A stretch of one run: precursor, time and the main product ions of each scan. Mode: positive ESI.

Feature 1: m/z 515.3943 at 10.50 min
112.027/72%;131.002/84%;210.126/60%;223.049/70%;231.142/77%;295.195/50%;313.205/87%;350.258/100%;350.758/59%;387.238/71%

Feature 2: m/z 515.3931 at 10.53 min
112.030/50%;131.002/89%;149.012/32%;223.049/68%;231.142/100%;295.193/42%;313.206/31%;350.258/45%;350.755/55%;375.270/48%

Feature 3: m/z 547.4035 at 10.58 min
293.178/68%;294.182/14%;311.189/100%;312.192/22%;329.199/35%;330.202/7%;341.307/4%;487.277/5%;488.278/4%;545.402/4%

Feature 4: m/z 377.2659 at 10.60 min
112.032/6%;131.001/7%;293.178/73%;294.181/7%;311.189/100%;312.192/12%;319.195/7%;329.203/30%;330.195/7%;377.264/41%

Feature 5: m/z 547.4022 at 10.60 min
184.073/2%;293.178/58%;294.183/12%;295.185/3%;311.189/100%;312.192/20%;329.200/28%;330.204/4%;487.276/5%;545.394/3%

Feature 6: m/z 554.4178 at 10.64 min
112.028/87%;131.001/32%;207.133/16%;223.048/46%;244.150/100%;321.210/49%;339.221/48%;376.273/97%;376.774/58%;377.276/16%

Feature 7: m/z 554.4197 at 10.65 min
112.028/69%;131.001/25%;207.131/11%;223.048/39%;244.150/100%;321.210/31%;339.220/36%;375.265/13%;376.274/98%;376.774/41%

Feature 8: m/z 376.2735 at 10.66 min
112.029/76%;131.002/67%;149.011/22%;223.049/46%;244.149/23%;321.208/93%;322.214/20%;339.221/100%;340.223/24%;357.231/32%

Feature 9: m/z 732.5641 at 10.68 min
112.028/11%;223.049/5%;244.150/37%;339.219/5%;375.265/9%;376.274/100%;376.775/46%;377.275/15%;379.282/95%;380.284/10%

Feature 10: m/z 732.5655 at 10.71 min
112.028/6%;223.048/4%;244.150/30%;339.220/6%;375.264/7%;376.274/100%;376.775/47%;377.274/16%;379.282/86%;380.285/10%

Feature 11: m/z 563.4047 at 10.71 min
241.024/39%;247.243/32%;265.251/79%;339.287/57%;355.188/39%;388.274/27%;411.218/33%;413.217/100%;414.219/34%;415.217/49%

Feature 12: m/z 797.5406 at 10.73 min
321.210/64%;322.211/12%;339.219/100%;340.222/24%;357.230/31%;395.245/71%;396.250/13%;413.258/11%;441.251/80%;442.257/21%

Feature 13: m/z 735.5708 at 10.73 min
244.150/9%;321.209/2%;339.221/3%;376.273/39%;376.775/23%;377.275/9%;378.270/2%;379.282/100%;380.285/20%;381.287/3%

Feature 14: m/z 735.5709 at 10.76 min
244.149/8%;321.209/2%;339.220/2%;376.274/34%;376.775/20%;377.275/8%;377.776/2%;379.283/100%;380.285/20%;381.288/3%

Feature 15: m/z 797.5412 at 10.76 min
321.210/60%;322.211/14%;339.220/100%;340.223/23%;357.230/31%;395.246/71%;396.251/22%;441.251/84%;442.257/26%;659.493/9%

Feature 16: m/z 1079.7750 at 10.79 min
367.195/100%;368.197/26%;369.199/5%;385.205/5%;395.246/1%;723.485/13%;724.492/6%;725.489/2%

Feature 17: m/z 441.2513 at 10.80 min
313.268/6%;321.210/66%;321.709/6%;322.211/16%;323.218/8%;339.219/100%;340.224/46%;357.229/25%;358.237/9%;395.252/6%

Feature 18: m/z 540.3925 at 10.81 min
112.027/19%;131.001/17%;223.048/19%;244.151/43%;321.209/40%;339.221/58%;357.229/15%;376.274/100%;376.774/46%;377.277/16%

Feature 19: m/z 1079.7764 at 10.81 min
367.195/100%;368.197/19%;369.200/3%;385.204/5%;723.484/10%;724.487/5%;725.487/1%

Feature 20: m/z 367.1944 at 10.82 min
97.969/11%;105.000/11%;119.016/9%;131.010/10%;145.033/11%;161.134/13%;192.042/10%;209.050/10%;323.241/10%;367.193/100%

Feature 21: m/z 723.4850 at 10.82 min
236.162/7%;367.193/100%;368.196/27%;368.282/19%;368.785/12%;369.204/9%;376.270/7%;376.769/7%;379.281/6%;397.279/7%

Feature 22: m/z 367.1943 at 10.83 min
97.967/9%;105.003/6%;133.035/7%;145.103/7%;165.025/6%;169.020/8%;191.037/10%;209.046/11%;249.083/7%;367.193/100%

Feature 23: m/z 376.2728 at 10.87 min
131.002/26%;131.085/22%;171.116/23%;223.046/26%;244.145/30%;321.209/54%;333.147/23%;335.174/25%;339.219/100%;357.230/30%

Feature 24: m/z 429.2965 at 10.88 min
107.097/12%;187.087/10%;207.176/14%;226.037/10%;319.193/12%;320.195/10%;337.203/16%;343.194/10%;426.356/12%;429.297/100%

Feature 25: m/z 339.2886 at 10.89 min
121.099/10%;131.001/13%;169.017/13%;185.011/11%;189.002/11%;319.193/82%;320.201/23%;321.214/10%;337.204/100%;339.288/15%

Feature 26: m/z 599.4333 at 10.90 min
104.107/4%;319.193/77%;320.197/15%;337.204/100%;338.207/22%;339.208/5%;355.215/10%;397.360/3%;541.347/3%;543.340/9%

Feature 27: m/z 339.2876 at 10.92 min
110.975/12%;168.997/11%;170.997/15%;172.992/11%;184.986/10%;187.004/12%;200.998/12%;319.194/95%;320.197/13%;337.205/100%

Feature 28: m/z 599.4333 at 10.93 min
104.107/5%;319.194/79%;320.196/18%;321.199/4%;337.204/100%;338.208/20%;339.211/3%;355.213/7%;543.341/12%;544.341/3%

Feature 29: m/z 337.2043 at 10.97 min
153.021/44%;167.011/22%;170.996/30%;174.992/32%;184.985/26%;185.011/44%;189.005/30%;201.003/21%;319.196/100%;337.203/85%

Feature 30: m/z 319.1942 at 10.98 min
110.974/12%;115.978/11%;119.083/13%;133.030/10%;147.117/16%;221.079/10%;239.094/15%;257.105/10%;263.234/11%;319.193/100%

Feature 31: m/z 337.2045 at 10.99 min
140.981/23%;153.023/28%;170.995/69%;174.991/24%;182.994/26%;199.006/24%;219.072/24%;319.194/100%;321.213/27%;337.206/79%

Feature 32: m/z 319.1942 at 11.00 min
93.073/8%;105.070/13%;110.975/11%;133.100/10%;151.051/8%;155.038/8%;163.163/8%;239.092/8%;317.179/12%;319.194/100%

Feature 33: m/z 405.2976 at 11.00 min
225.021/5%;289.326/4%;289.950/5%;319.194/59%;320.201/14%;337.204/100%;338.207/32%;339.208/6%;355.219/16%;403.278/7%

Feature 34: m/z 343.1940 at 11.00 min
119.088/7%;171.035/7%;251.137/6%;303.220/9%;319.193/65%;320.196/23%;321.221/9%;337.205/100%;338.206/17%;343.193/18%

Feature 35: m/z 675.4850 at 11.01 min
319.192/61%;320.198/15%;321.211/45%;337.204/100%;338.209/24%;339.221/68%;340.225/14%;357.232/18%;373.205/20%;675.477/19%

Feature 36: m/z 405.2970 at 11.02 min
131.004/6%;191.036/6%;319.193/67%;320.193/15%;337.203/100%;338.209/12%;339.200/6%;355.215/7%;367.213/9%;405.293/14%

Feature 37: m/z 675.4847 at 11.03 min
319.194/58%;321.209/25%;337.206/100%;338.211/22%;339.222/31%;340.218/15%;368.196/13%;369.211/15%;395.247/13%;675.482/22%

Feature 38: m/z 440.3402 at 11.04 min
109.100/10%;163.152/10%;319.194/67%;320.199/23%;321.210/12%;337.205/100%;338.206/28%;339.219/35%;355.215/10%;356.227/10%

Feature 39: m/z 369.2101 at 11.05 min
128.983/12%;193.054/14%;199.039/15%;211.060/12%;217.076/16%;237.083/16%;285.110/14%;321.217/15%;367.195/25%;369.208/100%

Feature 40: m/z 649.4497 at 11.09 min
319.197/3%;337.206/4%;343.193/3%;353.235/6%;367.193/24%;368.197/7%;369.210/100%;370.214/37%;371.210/6%;387.218/6%

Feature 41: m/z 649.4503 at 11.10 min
343.193/2%;353.232/3%;367.193/20%;367.237/3%;368.196/6%;369.209/100%;370.214/28%;371.213/3%;387.221/7%;388.229/3%

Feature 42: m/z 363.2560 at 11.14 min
98.975/12%;110.976/12%;158.998/16%;319.194/56%;320.199/39%;337.204/100%;338.203/22%;339.220/18%;340.223/12%;355.218/16%

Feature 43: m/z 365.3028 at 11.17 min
131.003/17%;177.009/18%;181.007/15%;237.108/17%;319.196/73%;327.222/15%;337.204/100%;338.210/43%;339.217/17%;355.218/28%

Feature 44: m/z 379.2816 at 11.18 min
186.008/20%;277.089/23%;293.176/21%;295.193/86%;297.230/18%;299.215/18%;313.206/100%;321.207/17%;331.215/79%;379.280/98%

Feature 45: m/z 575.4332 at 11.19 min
257.248/6%;313.193/8%;317.178/8%;319.194/73%;320.197/15%;337.204/100%;338.208/30%;339.206/10%;355.213/12%;357.234/6%

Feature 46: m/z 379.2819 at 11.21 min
295.193/80%;313.205/79%;314.204/10%;315.212/6%;331.214/72%;332.217/14%;334.211/7%;349.222/9%;377.265/11%;379.281/100%

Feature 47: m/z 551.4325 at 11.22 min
257.248/17%;295.194/96%;296.195/10%;313.203/100%;314.207/17%;331.216/98%;332.222/16%;349.229/10%;350.230/12%;376.393/10%

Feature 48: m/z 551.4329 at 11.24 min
173.024/12%;257.248/30%;295.193/88%;296.197/17%;313.204/100%;314.210/19%;331.215/90%;332.217/21%;333.228/12%;337.202/12%

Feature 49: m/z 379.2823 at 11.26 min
295.193/49%;313.203/100%;314.206/16%;331.216/66%;332.215/15%;333.246/12%;335.243/6%;337.216/6%;349.223/10%;379.282/71%

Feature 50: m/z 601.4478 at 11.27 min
301.210/8%;303.216/5%;341.302/5%;343.195/15%;344.199/5%;345.209/100%;346.212/34%;363.220/48%;364.221/10%;543.342/8%

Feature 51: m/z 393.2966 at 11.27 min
173.011/44%;174.990/73%;184.984/41%;185.009/34%;189.005/38%;209.083/34%;313.167/30%;345.211/100%;346.215/50%;363.218/68%

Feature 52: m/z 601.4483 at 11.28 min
301.211/10%;321.227/7%;337.201/6%;343.195/14%;344.198/7%;345.209/100%;346.213/19%;363.219/43%;364.220/12%;543.340/7%

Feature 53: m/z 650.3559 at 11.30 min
339.218/87%;343.191/35%;345.209/100%;346.212/35%;347.185/35%;363.219/36%;369.210/73%;370.211/42%;395.249/35%;650.349/40%

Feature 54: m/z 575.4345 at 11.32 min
239.244/9%;295.197/8%;313.205/10%;319.194/67%;320.199/16%;334.251/8%;337.203/100%;338.205/24%;351.228/7%;355.221/7%

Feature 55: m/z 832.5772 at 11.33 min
146.982/38%;319.193/39%;337.203/100%;338.209/22%;649.512/38%;650.355/19%;650.514/20%;773.515/26%;774.507/20%;832.579/39%

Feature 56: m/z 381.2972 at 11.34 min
295.194/88%;296.195/12%;313.205/100%;315.237/15%;331.215/64%;332.219/14%;333.221/11%;360.248/18%;379.283/29%;381.297/44%

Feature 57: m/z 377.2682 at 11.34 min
131.004/14%;223.047/20%;295.192/83%;296.197/23%;297.228/15%;313.203/100%;314.209/20%;321.210/19%;331.212/90%;332.221/24%

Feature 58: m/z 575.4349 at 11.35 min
313.205/15%;314.205/11%;319.193/84%;320.204/9%;331.214/17%;337.204/100%;338.207/30%;339.210/10%;355.219/15%;573.433/14%

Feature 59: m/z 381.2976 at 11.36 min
131.003/12%;295.194/65%;296.195/33%;313.207/100%;331.215/76%;332.217/25%;333.249/18%;345.206/13%;360.249/27%;381.295/69%

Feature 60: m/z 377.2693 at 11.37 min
131.000/17%;295.193/100%;296.196/17%;311.191/19%;313.204/98%;314.215/23%;321.212/18%;331.215/69%;332.220/19%;375.224/24%

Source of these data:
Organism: Mus musculus
Instrument: maXis
Study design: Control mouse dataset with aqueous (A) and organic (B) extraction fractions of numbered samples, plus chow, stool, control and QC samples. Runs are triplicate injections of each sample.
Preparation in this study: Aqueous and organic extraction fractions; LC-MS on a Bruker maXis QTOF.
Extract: aqueous
Data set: Mouse dataset
